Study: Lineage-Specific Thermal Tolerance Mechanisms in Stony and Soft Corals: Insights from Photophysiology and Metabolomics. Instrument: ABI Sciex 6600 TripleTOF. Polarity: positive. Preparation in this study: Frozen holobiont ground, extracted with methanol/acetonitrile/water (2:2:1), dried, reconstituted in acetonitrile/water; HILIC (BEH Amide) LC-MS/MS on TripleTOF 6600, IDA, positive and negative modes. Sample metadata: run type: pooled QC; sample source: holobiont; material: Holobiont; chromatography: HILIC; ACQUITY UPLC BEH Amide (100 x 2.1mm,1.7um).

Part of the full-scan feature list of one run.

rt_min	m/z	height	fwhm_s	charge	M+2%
5.90	138.103	1.3e6	16	-	-
5.91	161.063	1.1e7	4	1	-
5.91	159.076	1.1e7	5	-	-
5.91	110.071	5.6e6	15	-	-
5.92	126.077	9.4e6	4	-	-
5.92	245.185	7.0e6	3	-	-
5.92	201.123	2.4e6	3	-	-
5.92	274.123	2.2e6	3	-	-
5.92	195.076	1.9e6	3	-	-
5.92	158.071	1.5e6	6	-	-
5.93	300.192	1.1e7	3	-	-
5.93	130.050	4.5e6	4	-	-
5.93	183.113	3.5e6	3	-	-
5.93	311.047	3.3e6	7	-	-
5.93	120.056	3.0e6	15	-	-
5.93	171.113	2.0e6	3	-	-
5.93	177.066	1.8e6	11	-	-
5.93	156.102	1.6e6	3	-	-
5.95	83.060	9.0e6	12	-	-
5.95	99.055	6.3e6	15	-	-
5.95	114.091	5.3e6	27	-	-
5.95	112.062	3.8e6	9	-	-
5.95	175.098	2.0e6	13	-	-
5.95	159.066	1.4e6	12	-	-
5.95	178.109	1.3e6	13	-	-
5.95	208.118	1.2e6	7	-	-
5.96	171.076	5.9e6	16	-	-
5.96	214.144	3.6e6	8	-	-
5.96	154.084	1.9e6	16	-	-
5.96	217.154	1.8e6	3	-	-
5.96	137.082	1.7e6	19	-	-
5.96	73.076	1.3e6	13	-	-
5.96	144.033	1.3e6	11	-	-
5.96	123.092	1.2e6	13	-	-
5.96	112.051	1.2e6	12	-	-
5.96	129.066	1.2e6	9	-	-
5.96	200.103	1.0e6	7	-	-
5.97	98.071	7.7e6	12	-	-
5.97	131.129	7.6e6	14	-	-
5.97	174.076	7.5e6	3	-	-
5.97	82.065	5.4e6	11	-	-
5.97	125.071	2.8e6	11	-	-
5.97	174.087	2.5e6	6	-	-
5.97	136.087	2.2e6	11	-	-
5.97	138.066	1.9e6	12	-	-
5.97	85.051	1.8e6	13	-	-
5.97	72.081	1.8e6	14	-	-
5.97	101.079	1.7e6	9	-	-
5.97	140.093	1.6e6	17	-	-
5.97	97.040	1.6e6	9	-	-
5.97	113.060	1.5e6	13	-	-
5.97	186.077	1.4e6	11	-	-
5.97	154.061	1.1e6	13	-	-
5.97	166.097	1.1e6	7	-	-
5.98	148.097	1.1e7	6	1	8
5.98	126.077	1.1e7	9	1	-
5.98	439.111	8.0e6	2	-	-
5.98	122.071	6.7e6	8	-	-
5.98	99.055	6.3e6	2	-	-
5.98	453.127	5.0e6	3	-	-
5.98	96.056	4.7e6	5	-	-
5.98	383.145	4.3e6	5	-	-
5.98	159.113	4.1e6	8	-	-
5.98	128.071	3.8e6	9	-	-
5.98	113.071	3.5e6	15	-	-
5.98	397.160	2.7e6	4	-	-
5.98	216.123	2.4e6	7	-	-
5.98	384.176	1.8e6	6	-	-
5.98	564.160	1.7e6	6	-	-
5.98	157.061	1.7e6	5	-	-
5.98	121.089	1.6e6	5	-	-
5.98	578.175	1.6e6	7	-	-
5.98	126.066	1.5e6	12	-	-
5.98	130.086	1.5e6	7	-	-
5.98	201.088	1.4e6	10	-	-
5.98	102.066	1.4e6	11	-	-
5.98	165.077	1.4e6	12	-	-
5.98	200.093	1.4e6	12	-	-
5.98	132.066	1.4e6	7	-	-
5.98	174.103	1.4e6	11	-	-
5.98	182.081	1.4e6	3	-	-
5.98	115.050	1.3e6	10	-	-
5.98	433.182	1.3e6	7	-	-
5.98	400.172	1.2e6	3	-	-
5.98	140.082	1.1e6	11	-	-
5.98	178.098	1.1e6	12	-	-
5.98	127.062	1.1e6	11	-	-
5.98	84.081	1.0e6	11	-	-
5.98	429.187	1.0e6	5	-	-
5.98	173.092	1.0e6	5	-	-
5.98	176.118	1.0e6	7	-	-
5.99	381.079	1.4e7	3	1	-
5.99	123.067	1.7e6	10	-	-
5.99	144.066	1.7e6	14	-	-
5.99	181.100	1.3e6	4	-	-
5.99	103.050	1.2e6	11	-	-
5.99	171.067	1.1e6	10	-	-
5.99	176.082	1.1e6	13	-	-
5.99	75.055	1.1e6	13	-	-
5.99	425.114	1.1e6	3	-	-
5.99	319.186	1.0e6	8	-	-
6.00	365.105	1.3e7	3	1	-
6.00	190.144	5.1e6	7	1	33
6.00	100.051	4.5e6	13	-	-
6.00	193.121	2.7e6	15	-	-
6.00	188.128	2.3e6	17	-	-
6.00	90.055	2.0e6	5	-	-
6.00	127.073	1.9e6	12	-	-
6.00	163.073	1.0e6	10	-	-
6.00	153.077	1.0e6	14	-	-
6.01	114.103	1.9e6	15	-	-
6.01	173.082	1.7e6	12	-	-
6.01	182.092	1.5e6	11	-	-
6.01	91.050	1.4e6	9	-	-
6.01	151.035	1.0e6	7	-	-
6.01	527.159	9.8e5	3	-	-
6.01	297.185	9.7e5	7	-	-
6.02	275.124	4.6e6	5	-	-
6.02	359.181	4.0e6	4	-	-
6.02	117.066	3.7e6	5	-	-
6.02	177.087	3.0e6	9	-	-
6.02	160.108	2.5e6	4	-	-
6.02	135.067	2.5e6	14	-	-
6.02	161.082	2.4e6	67	-	-
6.02	303.192	2.1e6	3	-	-
6.02	177.114	1.3e6	13	-	-
6.02	235.129	1.3e6	5	-	-
6.02	189.113	1.1e6	13	-	-
6.02	212.093	9.9e5	6	-	-
6.03	99.055	7.3e6	5	-	-
6.03	192.114	4.1e6	11	-	-
6.03	87.055	2.7e6	19	-	-
6.03	150.078	2.4e6	14	-	-
6.03	85.040	2.0e6	13	-	-
6.03	100.112	1.7e6	11	-	-
6.03	167.049	1.7e6	13	-	-
6.03	136.062	1.3e6	13	-	-
6.03	161.093	1.1e6	7	-	-
6.03	175.108	1.1e6	3	-	-
6.05	83.060	9.4e6	8	-	-
6.05	112.062	4.8e6	9	-	-
6.05	204.087	4.6e6	4	-	-
6.05	176.092	3.4e6	13	-	-
6.05	149.082	2.9e6	17	-	-
6.06	134.081	1.5e7	3	-	-
6.06	186.112	4.1e6	4	-	-
6.06	216.098	2.0e6	3	-	-
6.06	144.077	1.2e6	7	-	-
6.07	229.155	1.3e7	4	1	-
6.07	170.118	5.4e6	4	-	-
6.07	192.135	5.3e6	11	-	-
6.07	110.071	5.1e6	6	-	-
6.07	222.134	4.7e6	4	-	-
6.07	74.060	3.3e6	14	-	-
6.07	250.129	2.3e6	5	-	-
6.07	415.171	1.9e6	5	-	-
6.07	99.067	1.8e6	5	-	-
6.07	111.092	1.6e6	15	-	-
6.07	185.082	1.5e6	13	-	-
6.07	240.063	1.4e6	4	-	-
6.07	139.061	1.1e6	7	-	-
6.08	203.105	1.6e7	3	-	-
6.08	142.086	4.7e6	3	-	-
6.08	198.149	3.9e6	5	-	-
6.08	204.123	3.7e6	5	-	-
6.08	96.044	1.2e6	11	-	-
6.09	184.097	8.2e6	3	-	-
6.09	206.139	3.5e6	3	-	-
6.09	317.134	2.2e6	3	-	-
6.09	258.131	1.9e6	3	-	-
6.09	286.064	1.8e6	3	-	-
6.09	158.081	1.5e6	3	-	-
6.09	156.102	1.4e6	3	-	-
6.10	246.071	3.7e6	4	-	-
6.10	172.133	1.5e6	5	-	-
6.10	196.097	1.5e6	7	-	-
6.11	182.079	6.0e6	7	-	-
6.11	184.058	3.1e6	13	-	-
6.11	104.071	3.1e6	3	-	-
6.11	189.123	2.4e6	3	-	-
6.11	86.060	1.7e6	13	-	-
6.12	214.105	2.2e6	9	-	-
6.13	184.133	4.1e6	4	-	-
6.13	132.077	1.9e6	8	-	-
6.14	241.155	1.5e7	5	1	-
6.14	168.946	1.0e7	10	-	-
6.14	208.938	4.9e6	9	-	-
6.14	128.947	2.8e6	3	-	-
6.14	1018.659	2.7e6	9	-	-
6.14	276.914	1.6e6	8	-	-
6.14	420.867	1.5e6	7	-	-
6.14	910.718	1.3e6	8	-	-
6.16	1082.632	5.1e6	9	1	-
6.16	866.730	3.1e6	7	-	-
6.16	815.748	2.8e6	6	-	-
6.16	1122.625	2.4e6	9	1	-
6.16	358.893	2.1e6	8	-	-
6.16	529.853	1.9e6	7	-	-
6.16	235.921	1.8e6	8	-	-
6.16	73.197	1.7e6	7	-	-
6.16	888.712	1.5e6	8	-	-
6.16	252.928	1.5e6	9	-	-
6.16	424.864	1.3e6	7	-	-
6.16	398.887	1.2e6	7	-	-
6.16	358.917	1.2e6	7	-	-
6.16	1030.151	1.1e6	7	-	-
6.16	352.968	1.1e6	6	-	-
6.16	488.843	1.1e6	7	-	-
6.16	891.207	1.1e6	7	-	-
6.16	84.971	1.0e6	7	-	-
6.16	77.641	1.0e6	7	-	-
6.17	822.741	6.9e6	8	1	-
6.17	1016.659	5.6e6	7	-	-
6.17	943.687	5.5e6	7	-	-
6.17	923.684	5.1e6	7	-	-
6.17	1029.649	4.0e6	9	-	-
6.17	659.276	3.0e6	7	2	-
6.17	765.742	2.6e6	8	-	-
6.17	996.667	2.6e6	9	-	-
6.17	804.730	2.5e6	6	-	-
6.17	606.294	2.4e6	6	2	-
6.17	1102.628	2.4e6	7	-	-
6.17	824.759	2.4e6	6	-	-
6.17	796.240	1.7e6	5	-	-
6.17	1007.668	1.5e6	7	-	-
6.17	762.765	1.4e6	7	-	-
6.17	400.903	1.3e6	6	-	-
6.17	879.721	1.3e6	7	-	-
6.17	807.231	1.2e6	5	-	-
6.17	985.684	1.2e6	6	-	-
6.17	1047.687	1.2e6	6	-	-
6.17	1060.650	1.1e6	7	-	-
6.17	426.987	1.0e6	7	-	-
6.17	950.739	9.8e5	7	-	-
6.17	236.922	9.6e5	9	-	-
6.18	976.667	1.1e7	7	1	-
6.18	837.724	7.7e6	7	1	-
6.18	780.769	7.5e6	5	1	27
6.18	826.739	5.4e6	7	-	-
6.18	499.828	4.5e6	5	-	-
6.18	806.729	4.4e6	7	-	-
6.18	912.694	4.1e6	7	-	-
6.18	519.824	3.6e6	5	-	-
6.18	77.969	3.5e6	7	-	-
6.18	845.758	3.2e6	7	-	-
6.18	838.227	2.3e6	5	-	-
6.18	769.798	2.2e6	3	-	-
6.18	930.726	2.1e6	6	-	-
6.18	864.751	2.0e6	7	-	-
6.18	1005.690	2.0e6	6	-	-
6.18	210.956	1.9e6	6	-	-
6.18	906.762	1.9e6	5	-	-
6.18	689.775	1.9e6	6	-	-
6.18	583.810	1.7e6	7	-	-
6.18	896.853	1.7e6	4	-	-
6.18	1036.694	1.5e6	5	-	-
6.18	931.701	1.4e6	3	-	-
6.18	1038.666	1.2e6	7	-	-
6.18	933.205	1.2e6	5	2	-
6.18	868.731	1.2e6	7	-	-
6.18	944.190	1.2e6	8	-	-
6.18	956.690	1.1e6	5	-	-
6.18	718.795	1.1e6	7	-	-
6.18	1050.148	9.6e5	7	-	-
6.19	634.814	1.6e7	7	1	-
6.19	692.855	1.6e7	5	1	-
6.19	620.972	1.5e7	4	1	-
6.19	740.778	1.3e7	5	1	-
6.19	750.897	1.3e7	4	1	-
6.19	711.757	1.3e7	7	1	-
6.19	708.887	1.2e7	5	1	-
6.19	578.961	1.2e7	4	1	-
6.19	716.817	1.2e7	5	1	-
6.19	726.936	1.2e7	4	1	-
6.19	572.807	8.9e6	6	-	-
6.19	646.794	8.7e6	3	-	-
6.19	731.753	8.4e6	7	1	-
6.19	732.848	8.4e6	5	1	-
6.19	684.926	8.2e6	4	1	-
6.19	822.782	7.7e6	4	-	-
6.19	832.900	7.3e6	4	-	-
6.19	756.808	7.1e6	5	1	-
6.19	666.790	7.1e6	3	1	-
6.19	702.975	7.1e6	4	1	-
6.19	790.889	7.0e6	4	1	-
6.19	798.819	6.6e6	4	1	-
6.19	848.720	6.5e6	7	1	-
6.19	719.773	6.4e6	4	1	-
6.19	859.711	6.1e6	7	1	-
6.19	808.939	6.1e6	3	1	-
6.19	699.774	6.0e6	5	-	-
6.19	707.793	5.4e6	3	-	-
6.19	856.860	5.2e6	4	-	-
6.19	597.011	5.0e6	3	-	-
6.19	593.809	4.7e6	5	-	-
6.19	814.850	4.3e6	5	-	-
6.19	886.731	4.2e6	5	-	-
6.19	687.796	4.0e6	4	-	-
6.19	928.745	4.0e6	4	-	-
6.19	784.977	3.9e6	3	-	-
6.19	254.983	3.7e6	5	-	-
6.19	766.928	3.7e6	4	-	-
6.19	660.965	3.6e6	4	-	-
6.19	390.994	3.6e6	4	-	-
6.19	728.798	3.0e6	3	-	-
6.19	1049.645	2.9e6	7	-	-
6.19	472.997	2.8e6	4	-	-
6.19	911.705	2.8e6	4	-	-
6.19	914.902	2.8e6	3	-	-
6.19	168.099	2.6e6	3	-	-
6.19	858.721	2.5e6	4	-	-
6.19	838.811	2.5e6	5	-	-
6.19	805.739	2.5e6	5	-	-
6.19	941.718	2.4e6	3	-	-
6.19	899.727	2.4e6	5	-	-
6.19	748.793	2.4e6	3	-	-
6.19	679.273	2.4e6	5	2	-
6.19	804.761	2.4e6	6	-	-
6.19	921.712	2.4e6	5	-	-
6.19	938.864	2.3e6	3	-	-
6.19	712.258	2.3e6	9	2	-
6.19	793.761	2.2e6	5	-	-
6.19	540.830	2.2e6	3	-	-
6.19	581.831	2.2e6	3	-	-
6.19	890.942	2.0e6	4	-	-
6.19	598.871	2.0e6	3	-	-
6.19	872.892	2.0e6	4	-	-
6.19	834.761	1.8e6	4	-	-
6.19	964.687	1.8e6	5	-	-
6.19	507.844	1.8e6	3	-	-
6.19	785.239	1.8e6	5	-	-
6.19	962.825	1.7e6	3	-	-
6.19	844.724	1.6e6	7	-	-
6.19	700.278	1.6e6	3	-	-
6.19	679.014	1.6e6	3	-	-
6.19	278.944	1.5e6	5	-	-
6.19	647.296	1.5e6	3	-	-
6.19	109.026	1.5e6	3	-	-
6.19	953.697	1.5e6	6	-	-
6.19	742.968	1.4e6	3	-	-
6.19	966.178	1.4e6	8	-	-
6.19	825.741	1.2e6	5	-	-
6.19	1025.689	1.2e6	3	-	-
6.19	530.853	1.1e6	6	-	-
6.19	751.775	1.1e6	8	-	-
6.19	74.322	1.0e6	3	-	-
6.19	595.304	1.0e6	5	-	-
6.19	148.993	9.9e5	5	-	-
6.19	1014.713	9.6e5	4	-	-
6.19	977.170	9.6e5	7	2	-
6.20	625.788	1.6e7	6	1	-
6.20	650.845	1.3e7	6	1	7
6.20	678.771	1.3e7	6	1	-
6.20	674.806	1.1e7	7	1	14
6.20	774.858	1.1e7	4	1	-
6.20	817.721	9.9e6	6	1	-
6.20	784.736	9.1e6	6	-	-
6.20	795.739	7.1e6	7	1	-
6.20	753.747	5.5e6	7	1	-
6.20	752.757	5.0e6	4	-	-
6.20	147.115	4.7e6	5	-	-
6.20	932.703	4.6e6	7	1	-
6.20	846.743	3.8e6	5	-	-
6.20	901.702	3.5e6	7	-	-
6.20	541.819	3.1e6	5	-	-
6.20	904.784	3.0e6	4	-	-
6.20	862.773	3.0e6	5	1	-
6.20	700.767	3.0e6	7	-	-
6.20	880.822	2.8e6	4	-	-
6.20	952.707	2.7e6	5	-	-
6.20	765.240	2.7e6	5	-	-
6.20	626.291	2.5e6	5	2	-
6.20	760.774	2.4e6	4	-	-
6.20	1058.672	2.2e6	5	-	-
6.20	801.775	2.1e6	3	1	-
6.20	1017.667	2.0e6	5	-	-
6.20	1034.712	2.0e6	5	-	-
6.20	1070.651	1.9e6	5	-	-
6.20	466.842	1.9e6	5	-	-
6.20	900.715	1.8e6	3	-	-
6.20	1155.612	1.7e6	9	-	-
6.20	553.312	1.6e6	6	-	-
6.20	849.222	1.6e6	5	2	-
6.20	908.744	1.6e6	6	-	-
6.20	647.782	1.5e6	6	-	-
6.20	573.308	1.5e6	5	-	-
6.20	992.699	1.4e6	5	1	97
6.20	1164.636	1.4e6	6	-	-
6.20	860.213	1.3e6	7	-	-
6.20	212.972	1.3e6	4	-	-
6.20	241.975	1.3e6	3	-	-
6.20	1037.667	1.2e6	6	-	-
6.20	466.911	1.1e6	4	-	-
6.20	492.907	1.1e6	3	-	-
6.20	847.732	1.1e6	5	-	-
6.20	877.747	1.1e6	8	-	-
6.20	766.744	1.1e6	7	-	-
6.20	997.168	1.0e6	6	-	-
6.20	754.249	1.0e6	7	2	-
6.20	984.683	1.0e6	7	-	-
